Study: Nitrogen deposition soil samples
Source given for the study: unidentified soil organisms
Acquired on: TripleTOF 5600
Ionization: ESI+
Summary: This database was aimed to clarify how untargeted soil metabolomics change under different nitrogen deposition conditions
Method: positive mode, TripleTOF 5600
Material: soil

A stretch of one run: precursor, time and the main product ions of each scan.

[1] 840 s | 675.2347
[358.3113,348]|[359.3126,46]|[375.3388,111]|[376.3492,79]|[384.3227,24]|[384.3393,24]|[385.3179,56]|[401.3433,115]
[402.3460,148]|[402.3651,49]|[640.5729,422]|[640.5997,52]|[658.5735,105]|[675.2333,999]

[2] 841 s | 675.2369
[105.0727,29]|[358.3128,101]|[359.3069,57]|[376.3339,46]|[384.3282,51]|[385.3216,29]|[385.3416,34]|[401.3541,25]
[402.3536,20]|[617.3131,31]|[640.5740,180]|[658.5611,29]|[658.5984,86]|[675.2375,999]

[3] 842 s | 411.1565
[80.9490,69]|[217.0143,81]|[217.1143,24]|[353.1364,176]|[411.1524,999]

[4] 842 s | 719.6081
[356.3017,57]|[368.3148,49]|[384.3282,253]|[385.3305,332]|[401.3491,172]|[402.3559,268]|[665.6129,68]|[666.5949,999]
[684.6110,210]|[702.6188,454]|[719.6120,578]

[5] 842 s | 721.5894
[384.3323,174]|[385.3272,185]|[385.3483,67]|[386.3485,96]|[403.3502,69]|[666.5992,221]|[668.6037,427]|[668.6487,67]
[686.6108,105]|[704.5929,61]|[704.6413,243]|[719.3664,61]|[719.5861,107]|[721.5801,999]

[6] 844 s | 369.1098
[88.0747,75]|[145.0659,48]|[369.1117,999]

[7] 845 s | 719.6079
[384.3264,189]|[385.3278,257]|[401.3527,112]|[402.3556,194]|[666.5993,999]|[684.6100,238]|[702.6182,541]|[719.6052,616]

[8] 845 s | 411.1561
[80.0502,12]|[217.0150,109]|[335.1235,8]|[353.1420,55]|[353.1591,8]|[411.1519,999]

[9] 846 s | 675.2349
[105.0695,14]|[335.1312,19]|[358.3111,107]|[359.3153,84]|[375.3369,33]|[376.3492,32]|[384.3236,45]|[384.3468,13]
[385.3285,58]|[402.3465,16]|[639.5709,40]|[640.5822,307]|[658.5789,39]|[675.2362,999]

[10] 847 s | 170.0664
[66.0204,99]|[68.9839,999]|[86.9940,300]|[110.0093,158]

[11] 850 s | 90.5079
[41.0286,43]|[49.9889,54]|[56.9678,47]|[57.9362,999]|[81.9371,41]|[83.9376,175]|[83.9971,66]|[84.9419,45]

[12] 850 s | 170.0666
[66.0214,154]|[67.9380,83]|[68.9842,999]|[84.9625,80]|[86.9933,188]|[93.9739,63]|[110.0113,176]

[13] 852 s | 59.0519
[42.0127,83]|[43.0207,999]|[44.0307,50]|[59.0494,103]

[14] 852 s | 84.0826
[41.0422,217]|[42.0373,999]|[43.0587,183]|[56.9512,45]|[57.9371,755]

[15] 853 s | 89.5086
[55.9370,231]|[71.9293,61]|[72.9380,116]|[81.9388,999]|[82.9410,60]

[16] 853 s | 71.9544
[55.9377,503]|[55.9579,475]|[61.9310,266]|[71.9561,999]

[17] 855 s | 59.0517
[41.0466,48]|[42.0124,80]|[43.0218,999]|[44.0313,72]|[59.0523,152]

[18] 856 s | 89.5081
[55.9362,310]|[71.9297,48]|[72.9376,113]|[81.9387,999]

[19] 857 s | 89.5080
[43.0222,59]|[55.9370,338]|[71.9314,48]|[72.9377,97]|[79.9462,50]|[81.9388,999]

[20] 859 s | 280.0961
[84.9622,179]|[97.9767,102]|[100.9334,259]|[117.9370,415]|[118.9458,193]|[121.0292,101]|[135.9469,140]|[142.9787,82]
[149.0245,999]|[150.0271,899]|[156.8900,107]|[160.9898,238]|[202.8963,138]|[238.8382,97]

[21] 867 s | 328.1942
[45.0367,356]|[72.9377,359]|[73.0307,642]|[84.9614,673]|[89.0602,739]|[98.9859,999]|[133.0854,383]|[153.0680,328]
[170.9344,231]|[177.1151,471]|[204.9075,253]|[214.9281,260]|[220.8722,263]|[283.1681,372]
